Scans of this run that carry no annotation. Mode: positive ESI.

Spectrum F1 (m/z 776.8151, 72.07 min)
strong (>30%): 758.841 759.807
medium (5-30%): 390.346 392.356 492.505 663.833 688.795 740.880 741.813
weak (<5%): 184.124 255.296 311.258 325.345 339.341 353.281 395.416 493.592 508.579 591.608 718.809 720.720 760.532

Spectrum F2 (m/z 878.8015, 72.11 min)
strong (>30%): 577.701 578.596 579.505 604.600 605.555
medium (5-30%): 550.486 551.478 603.632 606.568 607.566 633.677 861.822
weak (<5%): 549.492 632.601

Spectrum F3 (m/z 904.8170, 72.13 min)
strong (>30%): 603.771 604.703 605.591
medium (5-30%): 633.672 887.926
weak (<5%): 577.604 632.656 887.005

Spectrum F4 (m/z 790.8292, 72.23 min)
strong (>30%): 755.876
medium (5-30%): 605.630 737.880 772.987 773.900

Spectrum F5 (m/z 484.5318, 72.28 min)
strong (>30%): 357.390 358.393
medium (5-30%): 328.356 329.359 330.362 356.387
weak (<5%): 339.378 340.382

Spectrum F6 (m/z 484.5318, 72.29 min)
strong (>30%): 330.374 357.441 358.399
medium (5-30%): 356.425
weak (<5%): 330.975 359.132

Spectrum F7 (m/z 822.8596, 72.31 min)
strong (>30%): 523.568 549.593 551.586 577.604 757.867 804.890 805.786
medium (5-30%): 535.574 537.486 563.643 650.802 681.641 697.898 715.826 734.956 739.941 751.938 753.958 759.917 769.906 773.925 787.966

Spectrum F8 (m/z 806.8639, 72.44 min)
strong (>30%): 771.933 789.110 789.960
medium (5-30%): 731.908 753.988 788.288
weak (<5%): 535.563 608.767

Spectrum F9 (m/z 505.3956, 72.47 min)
strong (>30%): 487.472
medium (5-30%): 123.165 127.133 137.135 151.134 177.224 193.010 253.146 393.298 447.383 449.367 469.504 488.356
weak (<5%): 121.023 135.096 235.281 283.213 335.412 387.359 392.366 416.970 446.156

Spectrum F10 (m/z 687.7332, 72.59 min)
strong (>30%): 669.793
medium (5-30%): 165.154 351.412 365.409 379.365 393.408 407.424 435.468 449.481 477.578 491.533 505.544 519.577 533.557 547.669 561.605 575.666 589.676 603.700 617.702 631.689 660.812

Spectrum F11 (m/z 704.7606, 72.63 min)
strong (>30%): 284.306 340.372 686.839 687.811
medium (5-30%): 184.136 320.373 380.401 668.949 669.818
weak (<5%): 312.337 326.337 646.808 673.923 686.015

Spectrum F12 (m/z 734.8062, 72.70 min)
strong (>30%): 184.072 734.807
medium (5-30%): 300.324 422.470 478.533 506.562 632.705 646.720 650.714 716.730 716.815
weak (<5%): 97.100 111.116 124.999 338.378 352.389 534.592

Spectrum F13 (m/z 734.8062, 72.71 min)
strong (>30%): 717.034 717.862
medium (5-30%): 184.079 536.781 716.028
weak (<5%): 300.351 356.412

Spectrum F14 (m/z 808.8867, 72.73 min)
strong (>30%): 790.896
medium (5-30%): 753.646 772.835 773.875 789.930 791.879
weak (<5%): 755.893

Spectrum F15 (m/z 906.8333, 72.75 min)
strong (>30%): 578.640 579.610 604.716 605.728 606.698 607.636 889.959
medium (5-30%): 550.611 577.628 603.698 631.679 632.684 633.681 634.699 635.690 660.732 661.710 889.309
weak (<5%): 551.602

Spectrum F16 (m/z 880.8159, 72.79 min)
strong (>30%): 578.592 579.567 580.567 581.513 606.607 607.549
medium (5-30%): 551.540 552.548 553.537 577.625 605.630 634.608 635.639 863.816
weak (<5%): 524.540 525.459 862.909

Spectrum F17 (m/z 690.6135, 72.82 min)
strong (>30%): 90.093 97.101 99.009 157.035 168.814 184.074 190.036 358.443 364.057 460.771 489.135 505.233 538.248 661.746

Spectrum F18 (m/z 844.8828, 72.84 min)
strong (>30%): 826.895 827.871
medium (5-30%): 184.088 536.642 576.628 659.747 787.028 788.929 808.833 809.907 812.866
weak (<5%): 701.857 770.856 784.689 798.789

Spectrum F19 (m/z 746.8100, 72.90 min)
strong (>30%): 605.676 648.742 711.820 728.770 729.818
medium (5-30%): 183.980 193.183 662.849 688.802 690.821 704.634 710.894 712.779
weak (<5%): 606.648 714.856

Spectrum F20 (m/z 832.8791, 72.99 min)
strong (>30%): 184.072
medium (5-30%): 267.267
weak (<5%): 124.999 548.573

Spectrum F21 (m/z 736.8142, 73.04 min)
strong (>30%): 719.748 736.818
medium (5-30%): 356.404
weak (<5%): 680.816 718.228

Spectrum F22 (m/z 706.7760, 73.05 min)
strong (>30%): 356.384 688.775 689.796
medium (5-30%): 184.077 323.391 351.362 426.465 552.581
weak (<5%): 370.406 646.715 671.790

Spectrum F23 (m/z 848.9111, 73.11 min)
strong (>30%): 575.504 813.956 831.131 832.053
medium (5-30%): 549.537 551.571 577.561 603.640 773.936 795.954 830.410
weak (<5%): 521.588 547.595 563.534 578.686 769.967 772.983 785.906 792.831 813.078 817.050

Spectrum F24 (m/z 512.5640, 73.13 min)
strong (>30%): 357.390 358.393
medium (5-30%): 356.387

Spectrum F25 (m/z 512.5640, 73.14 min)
strong (>30%): 357.453 358.385
medium (5-30%): 356.457

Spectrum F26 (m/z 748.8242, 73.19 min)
strong (>30%): 731.119 731.791
medium (5-30%): 342.320
weak (<5%): 364.269 370.433 713.759 730.124

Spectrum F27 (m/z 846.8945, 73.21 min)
strong (>30%): 184.072
medium (5-30%): 575.502 828.894
weak (<5%): 97.101 123.116 137.131 173.095 217.959 486.681 497.848 549.491 587.256 616.756 621.089 783.249 832.573 840.466

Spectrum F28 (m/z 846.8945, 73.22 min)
strong (>30%): 811.925 828.903 829.854
medium (5-30%): 184.099 283.255 547.603 575.569 590.689 661.846 793.959 810.940 814.971
weak (<5%): 241.202 339.354 353.383 367.447 381.430 409.408 562.661 564.640 786.975 812.962

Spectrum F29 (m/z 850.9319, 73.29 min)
strong (>30%): 832.924
medium (5-30%): 551.550 577.551 795.688 814.949 815.925 833.899 850.937

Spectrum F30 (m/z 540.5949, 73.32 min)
strong (>30%): 300.325 301.328 302.331
medium (5-30%): 339.380 340.383
weak (<5%): 329.359 330.363

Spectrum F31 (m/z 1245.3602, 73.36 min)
strong (>30%): 608.844 609.794 636.979 637.764
weak (<5%): 638.553

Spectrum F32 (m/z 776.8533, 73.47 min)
strong (>30%): 759.742
weak (<5%): 370.457 758.254

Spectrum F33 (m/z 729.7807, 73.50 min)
strong (>30%): 711.830
medium (5-30%): 337.411 379.370 421.476 435.422 449.546 463.529 477.542 491.539 505.532 519.510 533.627 547.631 561.621 575.712 589.672 603.683 631.748 645.856 659.825 673.861 702.961

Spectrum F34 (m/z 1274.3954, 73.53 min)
strong (>30%): 637.071 637.806 638.580

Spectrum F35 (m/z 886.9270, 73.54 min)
strong (>30%): 868.950 869.949
medium (5-30%): 830.905 851.015 851.968

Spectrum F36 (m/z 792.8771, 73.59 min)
strong (>30%): 534.596 535.599 773.865 792.878
medium (5-30%): 296.330 297.334 507.568 521.584 536.603 539.593 563.630 774.869 790.877
weak (<5%): 479.536 520.580 538.590 562.627

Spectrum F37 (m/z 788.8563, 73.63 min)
strong (>30%): 690.745 753.831 770.863 771.875
medium (5-30%): 184.051 193.164 603.501 730.963 732.834 746.886 752.785 754.843 769.891
weak (<5%): 520.579 578.665 592.684 606.646 620.698 648.742 662.809 704.904 756.899

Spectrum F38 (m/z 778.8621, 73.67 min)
strong (>30%): 761.865 778.865
medium (5-30%): 356.399 759.936 760.915
weak (<5%): 371.393 372.364 743.692

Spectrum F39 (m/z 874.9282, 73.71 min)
strong (>30%): 839.897
medium (5-30%): 575.532 821.897 857.034 857.923
weak (<5%): 577.543 601.522 800.868

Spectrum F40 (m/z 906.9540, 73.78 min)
strong (>30%): 605.580 607.596
medium (5-30%): 577.469 579.564 606.586 633.584 635.652 661.713 841.967 853.959 871.951 888.408 889.024 889.968
weak (<5%): 551.551 663.690 824.036 856.007

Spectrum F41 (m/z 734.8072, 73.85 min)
strong (>30%): 184.072
medium (5-30%): 338.377 354.373 356.387 688.768 734.812
weak (<5%): 97.101 111.116 310.346 580.602

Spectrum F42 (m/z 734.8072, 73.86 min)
strong (>30%): 717.818
medium (5-30%): 184.140 356.383 688.836 717.090

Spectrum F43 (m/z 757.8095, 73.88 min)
strong (>30%): 739.863
medium (5-30%): 379.452 435.522 477.502 491.567 519.615 533.678 547.640 561.645 575.656 589.821 603.654 617.731 631.763 645.853 659.854 673.829 687.828 701.936 728.926 730.891 740.883

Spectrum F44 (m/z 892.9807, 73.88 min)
strong (>30%): 892.978
medium (5-30%): 97.101 109.100 111.116 123.117 143.105 151.146 184.073 356.390 444.797 837.716
weak (<5%): 222.881 226.186 227.867 314.301 461.449 477.322 559.683 577.440 717.110 752.613 756.015

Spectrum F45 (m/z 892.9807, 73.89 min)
strong (>30%): 874.972
medium (5-30%): 837.810 857.073 857.957 875.961 892.975

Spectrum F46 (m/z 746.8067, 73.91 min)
strong (>30%): 728.820 729.830
medium (5-30%): 184.069 309.378 422.466 478.557 564.753 605.632 688.736 710.805 711.979 712.885 715.924 716.916 717.843
weak (<5%): 340.367 356.429 670.789 686.714 700.929 714.804 718.844

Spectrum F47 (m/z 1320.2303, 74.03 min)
strong (>30%): 694.824 695.730 709.759 736.768 737.754 1302.416
medium (5-30%): 666.773 667.684 680.877 692.848 693.699 708.845 710.786 711.570 1206.441 1259.780 1260.508 1262.416 1263.340 1274.401 1284.462 1301.730

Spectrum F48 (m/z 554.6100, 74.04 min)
strong (>30%): 358.420
weak (<5%): 359.091

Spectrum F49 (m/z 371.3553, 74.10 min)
strong (>30%): 135.146 136.118 147.143 148.102 149.129 161.089 163.162 176.148 190.168 204.251 216.187 230.168 234.224 244.234 245.263 258.253 259.228 260.315 261.269 275.276 288.295 289.258

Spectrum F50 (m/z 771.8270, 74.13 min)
strong (>30%): 753.883
medium (5-30%): 351.379 435.448 474.526 477.563 505.528 519.528 533.524 547.538 561.615 575.606 589.702 603.749 617.667 631.709 645.688 659.744 673.734 687.781 701.769 715.801 744.987

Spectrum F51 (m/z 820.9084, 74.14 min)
strong (>30%): 820.907
weak (<5%): 507.567 535.599 562.627 563.629 564.633 591.661 801.896 802.899 819.300 819.371

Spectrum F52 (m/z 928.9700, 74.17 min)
strong (>30%): 912.101 913.050
medium (5-30%): 630.649 894.056 895.105
weak (<5%): 874.047 911.269

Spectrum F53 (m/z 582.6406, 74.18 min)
strong (>30%): 582.643
medium (5-30%): 338.376 339.380 340.383 564.633
weak (<5%): 268.298 269.302 296.330 297.333 298.337 301.326 324.362 325.365 326.369 353.396 409.458 410.461 451.502 452.507 493.552 494.555 563.630

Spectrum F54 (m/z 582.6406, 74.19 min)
strong (>30%): 300.345 301.355 302.339
medium (5-30%): 338.397 339.416 340.379 494.579 563.675 564.628
weak (<5%): 330.386 451.697

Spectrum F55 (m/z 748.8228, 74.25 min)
strong (>30%): 731.885
medium (5-30%): 356.428 552.733 618.834 702.902 730.834
weak (<5%): 184.163 594.810

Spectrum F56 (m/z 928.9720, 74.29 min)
strong (>30%): 910.947 911.972
medium (5-30%): 629.694 872.979 894.068
weak (<5%): 603.601 605.620 786.000 892.986 897.047

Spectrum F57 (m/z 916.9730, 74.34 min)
strong (>30%): 882.024
medium (5-30%): 864.021 899.092 900.026
weak (<5%): 843.095

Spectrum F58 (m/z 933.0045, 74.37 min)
strong (>30%): 898.064 915.028 916.159
medium (5-30%): 577.703 605.635 633.659 659.817 857.997 880.118
weak (<5%): 603.688 631.717 661.757 687.753 872.106

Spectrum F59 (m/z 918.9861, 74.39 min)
strong (>30%): 883.964 902.013
medium (5-30%): 645.612 865.990 901.231
weak (<5%): 619.640 647.668

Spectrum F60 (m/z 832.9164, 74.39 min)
strong (>30%): 832.916
medium (5-30%): 184.073
weak (<5%): 300.325 342.335 520.579 576.641 590.656 814.905 815.912

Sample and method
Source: Homo sapiens
Acquired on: LTQ Orbitrap Velos
Study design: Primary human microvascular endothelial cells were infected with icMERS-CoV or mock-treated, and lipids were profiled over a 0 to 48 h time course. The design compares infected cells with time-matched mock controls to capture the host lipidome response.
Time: 24 h
Material: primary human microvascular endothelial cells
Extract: MPLEx chloroform phase (lipids)
Treatment: mock infection
Method: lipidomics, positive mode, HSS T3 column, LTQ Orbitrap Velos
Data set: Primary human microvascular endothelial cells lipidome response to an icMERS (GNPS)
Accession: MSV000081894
